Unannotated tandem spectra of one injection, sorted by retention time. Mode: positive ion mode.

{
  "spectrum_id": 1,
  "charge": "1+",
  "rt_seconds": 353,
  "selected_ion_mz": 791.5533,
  "msms": {"733.4260": 12,"732.4750": 7,"652.5444": 5,"603.5355": 8,"591.3531": 8,"463.2845": 4,"430.0961": 8,"237.0827": 7,"184.0730": 100}
}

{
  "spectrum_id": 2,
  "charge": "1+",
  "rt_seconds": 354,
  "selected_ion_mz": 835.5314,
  "msms": {"695.5029": 12,"651.5341": 100,"186.0813": 12,"142.0778": 5}
}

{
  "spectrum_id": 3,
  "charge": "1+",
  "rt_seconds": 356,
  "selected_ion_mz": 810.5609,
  "msms": {"625.5166": 22,"603.5364": 6,"529.4733": 5,"208.0011": 4,"186.0735": 7,"184.0719": 100,"120.9689": 17,"105.1119": 7}
}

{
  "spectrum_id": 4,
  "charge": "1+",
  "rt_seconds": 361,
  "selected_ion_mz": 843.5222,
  "msms": {"802.5259": 15,"785.4526": 100,"659.4957": 15,"658.5816": 10,"658.4370": 14,"198.0887": 6,"162.9602": 7}
}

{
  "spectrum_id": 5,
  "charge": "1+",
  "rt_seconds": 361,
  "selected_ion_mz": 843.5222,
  "msms": {"802.5071": 20,"785.4589": 34,"184.0730": 83,"147.1164": 100}
}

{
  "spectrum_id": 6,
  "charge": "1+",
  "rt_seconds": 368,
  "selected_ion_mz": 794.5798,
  "msms": {"794.5704": 100,"184.0740": 57,"86.0958": 9}
}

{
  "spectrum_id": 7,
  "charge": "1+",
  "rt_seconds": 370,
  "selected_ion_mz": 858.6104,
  "msms": {"184.0732": 100}
}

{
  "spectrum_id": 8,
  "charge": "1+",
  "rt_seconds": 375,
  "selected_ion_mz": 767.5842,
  "msms": {"696.4709": 7,"627.5197": 8,"626.5160": 94,"625.5075": 17,"624.5067": 49,"264.2693": 6,"185.0780": 25,"184.0715": 100,"169.1002": 17,"149.0866": 12,"146.1071": 26,"145.0976": 5,"81.0697": 10}
}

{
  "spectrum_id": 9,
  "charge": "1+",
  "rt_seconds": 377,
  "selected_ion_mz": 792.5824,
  "msms": {"792.5899": 100,"651.5278": 8,"184.0736": 55,"125.0021": 2,"86.0967": 2,"71.0730": 2}
}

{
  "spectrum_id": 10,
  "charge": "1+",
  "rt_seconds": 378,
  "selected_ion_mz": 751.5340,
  "msms": {"611.5007": 17,"482.2628": 5,"184.0732": 100,"79.0608": 10}
}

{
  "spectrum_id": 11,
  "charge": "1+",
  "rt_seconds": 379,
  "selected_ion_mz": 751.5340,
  "msms": {"610.5343": 5,"388.2840": 9,"184.0734": 100}
}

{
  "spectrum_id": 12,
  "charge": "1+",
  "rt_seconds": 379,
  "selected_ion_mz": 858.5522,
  "msms": {"858.5408": 48,"801.1763": 15,"800.4689": 5,"799.5135": 29,"799.4552": 19,"777.6011": 4,"776.5691": 10,"676.4744": 22,"675.5283": 3,"184.0736": 100}
}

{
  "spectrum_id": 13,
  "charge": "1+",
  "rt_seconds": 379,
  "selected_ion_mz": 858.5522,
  "msms": {"858.5444": 100,"799.9775": 5,"799.4662": 4,"776.5967": 10,"675.5182": 16,"184.0735": 25,"146.9772": 5,"87.0970": 5,"86.0979": 6}
}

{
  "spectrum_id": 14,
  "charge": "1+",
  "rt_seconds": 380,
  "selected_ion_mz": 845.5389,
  "msms": {"787.4756": 18,"786.5084": 4,"663.4687": 13,"551.3287": 9,"234.1759": 10,"184.0726": 100,"162.9568": 21,"146.9786": 4,"124.9978": 13}
}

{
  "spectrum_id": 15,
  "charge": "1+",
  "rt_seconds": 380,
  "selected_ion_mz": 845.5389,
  "msms": {"845.5263": 34,"787.4661": 31,"786.4427": 7,"563.0705": 15,"184.0730": 100,"162.9568": 8,"146.9822": 16}
}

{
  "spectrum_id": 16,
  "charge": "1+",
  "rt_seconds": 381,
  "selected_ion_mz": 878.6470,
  "msms": {"861.6162": 7,"820.5767": 9,"796.5214": 16,"185.0743": 20,"184.0731": 100,"133.0899": 5,"89.0578": 10,"86.0938": 9}
}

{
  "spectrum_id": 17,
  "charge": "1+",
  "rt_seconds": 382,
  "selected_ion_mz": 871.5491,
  "msms": {"871.5380": 45,"813.4734": 100,"184.0723": 68}
}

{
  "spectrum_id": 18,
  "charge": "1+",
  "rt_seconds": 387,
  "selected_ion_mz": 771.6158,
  "msms": {"762.5934": 5,"761.5866": 5,"760.5814": 21,"736.5587": 4,"713.4609": 12,"599.4949": 3,"504.3464": 12,"196.0755": 7,"185.0737": 6,"184.0725": 100,"116.0978": 5,"87.1003": 12,"86.0957": 3}
}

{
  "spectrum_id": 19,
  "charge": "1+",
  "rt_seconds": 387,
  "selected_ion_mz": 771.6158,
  "msms": {"762.6045": 5,"762.4531": 10,"761.5894": 19,"760.5831": 95,"723.4916": 15,"591.5475": 7,"577.5167": 14,"185.0781": 8,"184.0730": 100,"162.9536": 10,"104.1059": 21}
}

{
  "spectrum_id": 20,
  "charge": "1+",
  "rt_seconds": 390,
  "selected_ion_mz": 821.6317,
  "msms": {"680.5521": 10,"617.3630": 5,"388.2812": 8,"312.2433": 12,"244.9873": 12,"184.0724": 100}
}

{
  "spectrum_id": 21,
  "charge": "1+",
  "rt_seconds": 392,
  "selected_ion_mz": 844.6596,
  "msms": {"786.6017": 46,"229.0792": 19,"184.0735": 100,"86.0995": 5}
}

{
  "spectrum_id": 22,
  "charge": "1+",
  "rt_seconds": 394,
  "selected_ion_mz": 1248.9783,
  "msms": {"686.4397": 5,"685.4352": 49,"587.5201": 14,"586.5166": 100}
}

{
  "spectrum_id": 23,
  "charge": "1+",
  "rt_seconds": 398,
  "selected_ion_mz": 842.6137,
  "msms": {"842.6014": 100,"784.5487": 4,"783.9082": 5,"783.5332": 16,"680.6188": 13,"558.2966": 5,"86.0988": 2}
}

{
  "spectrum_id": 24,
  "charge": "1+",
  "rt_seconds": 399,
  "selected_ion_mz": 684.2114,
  "msms": {"684.2026": 35,"667.5289": 11,"649.5190": 6,"429.0896": 20,"385.2753": 11,"355.0684": 6,"341.0202": 3,"339.2896": 100,"311.2357": 10,"293.2257": 9,"213.1650": 3,"131.0845": 4,"81.0693": 6,"73.0476": 4}
}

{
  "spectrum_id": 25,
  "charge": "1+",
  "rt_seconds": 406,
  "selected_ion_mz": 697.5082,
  "msms": {"680.4429": 4,"616.5025": 13,"615.4948": 100,"603.1011": 7,"534.2352": 5,"425.3197": 5}
}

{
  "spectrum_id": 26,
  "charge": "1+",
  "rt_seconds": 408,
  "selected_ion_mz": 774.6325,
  "msms": {"633.5698": 12,"612.5958": 15,"430.3745": 7,"319.7820": 7,"281.0522": 7,"185.0695": 5,"184.0733": 100}
}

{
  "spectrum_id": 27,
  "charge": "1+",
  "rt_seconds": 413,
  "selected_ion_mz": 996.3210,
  "msms": {"996.3289": 5,"637.1944": 10,"445.1215": 23,"444.1044": 17,"429.0896": 48,"372.0928": 6,"371.1011": 79,"355.0697": 100,"341.0211": 27,"297.0788": 16,"281.0498": 42,"223.0585": 8,"81.0703": 34}
}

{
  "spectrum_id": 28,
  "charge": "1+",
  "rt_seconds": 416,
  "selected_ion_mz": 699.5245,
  "msms": {"618.5170": 10,"617.5112": 100,"425.3246": 4,"370.1194": 6,"355.3260": 4,"340.2929": 7,"296.1018": 7,"295.1028": 6,"221.0858": 15,"148.0680": 7,"143.0170": 8,"104.9955": 15,"89.0034": 12}
}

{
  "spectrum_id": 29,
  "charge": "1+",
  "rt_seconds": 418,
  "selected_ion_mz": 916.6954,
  "msms": {"835.6715": 27,"779.6303": 13,"776.5837": 19,"661.4803": 7,"575.4931": 7,"339.2901": 18,"184.0727": 100,"86.0949": 3}
}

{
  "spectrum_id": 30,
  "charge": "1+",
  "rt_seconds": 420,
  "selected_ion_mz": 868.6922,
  "msms": {"868.6837": 69,"810.5916": 8,"619.4376": 7,"282.2772": 6,"235.1698": 4,"184.0725": 100}
}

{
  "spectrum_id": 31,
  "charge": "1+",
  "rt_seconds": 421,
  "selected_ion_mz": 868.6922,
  "msms": {"868.6837": 100,"850.7100": 3,"588.5364": 8,"569.4266": 10,"377.2861": 4,"363.2085": 5,"357.0701": 4,"184.0726": 21,"121.0979": 6}
}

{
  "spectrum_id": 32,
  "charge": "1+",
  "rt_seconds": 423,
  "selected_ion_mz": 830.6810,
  "msms": {"813.6667": 11,"812.6949": 44,"669.6559": 61,"668.6570": 90,"591.5304": 16,"517.3860": 33,"185.0765": 20,"184.0747": 100,"145.1024": 19,"104.1084": 91}
}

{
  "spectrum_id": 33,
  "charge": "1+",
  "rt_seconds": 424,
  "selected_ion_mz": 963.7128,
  "msms": {"963.7043": 100,"928.7451": 12,"647.5066": 6,"610.4865": 4,"602.5148": 5,"503.3823": 5,"492.3749": 8,"337.2766": 8,"323.1969": 8}
}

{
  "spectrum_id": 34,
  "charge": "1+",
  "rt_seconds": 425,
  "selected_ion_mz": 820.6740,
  "msms": {"679.5664": 17,"549.4500": 11,"521.4163": 44,"276.2458": 5,"184.0719": 100,"133.0853": 12}
}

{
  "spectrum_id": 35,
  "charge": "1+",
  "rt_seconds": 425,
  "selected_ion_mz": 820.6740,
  "msms": {"820.6645": 100,"785.5953": 5,"762.5629": 11,"659.6047": 10,"587.4973": 9,"575.5093": 6,"519.4406": 5,"366.2461": 10}
}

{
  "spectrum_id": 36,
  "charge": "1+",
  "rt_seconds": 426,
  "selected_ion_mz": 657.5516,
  "msms": {"553.4288": 72,"283.1084": 26,"257.2260": 32,"133.0844": 39,"89.0569": 100,"85.1007": 33}
}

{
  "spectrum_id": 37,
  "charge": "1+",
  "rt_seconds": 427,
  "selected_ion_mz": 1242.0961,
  "msms": {"931.1562": 6,"646.5470": 14,"645.5411": 100,"619.5281": 44,"618.5809": 3,"415.0368": 9,"222.0814": 5}
}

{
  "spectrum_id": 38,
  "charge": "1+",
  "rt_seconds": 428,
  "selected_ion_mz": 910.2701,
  "msms": {"893.7380": 24,"617.5114": 21,"615.5002": 34,"613.4814": 60,"599.5040": 48,"597.4859": 100,"596.4952": 17,"578.5150": 26,"575.4965": 15,"565.4891": 20,"493.3494": 21,"457.3709": 16,"433.0846": 42,"432.0795": 34,"431.0885": 63,"430.0842": 39,"429.0858": 36,"359.0706": 20,"357.0702": 77,"356.0687": 32,"355.0686": 59,"343.0150": 42,"339.2844": 31,"318.2500": 38,"295.1030": 29,"281.0523": 33,"276.2032": 44,"223.0800": 51,"222.0812": 44,"221.0851": 30,"186.1345": 15,"185.1305": 29,"159.1150": 23,"149.0620": 43,"147.0659": 21,"145.1002": 16}
}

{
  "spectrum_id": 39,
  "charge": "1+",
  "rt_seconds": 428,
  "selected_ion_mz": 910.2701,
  "msms": {"893.7144": 50,"892.7020": 14,"875.7161": 28,"850.6756": 21,"819.9882": 17,"665.5149": 18,"617.5110": 19,"615.4979": 55,"613.4768": 26,"597.4868": 100,"583.4249": 14,"580.6417": 17,"575.4963": 40,"574.4841": 17,"573.4993": 11,"547.4657": 32,"517.3858": 17,"506.1038": 29,"447.2880": 12,"436.8550": 17,"433.0851": 35,"432.0859": 21,"431.0880": 17,"402.9832": 22,"398.2474": 36,"359.0732": 14,"357.0696": 42,"356.0664": 14,"355.0720": 43,"343.0155": 25,"338.2728": 12,"281.0519": 22,"245.2276": 20,"221.0837": 53,"161.1320": 26,"95.0833": 34}
}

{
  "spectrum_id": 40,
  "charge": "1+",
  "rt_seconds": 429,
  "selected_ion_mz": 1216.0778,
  "msms": {"1189.6467": 18,"917.1835": 15,"619.5225": 100}
}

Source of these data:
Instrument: 6560 Q-TOF LC/MS
Study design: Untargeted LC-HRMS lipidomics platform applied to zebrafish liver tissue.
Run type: pooled QC
Study: Lipidomics of zebrafish liver tissues
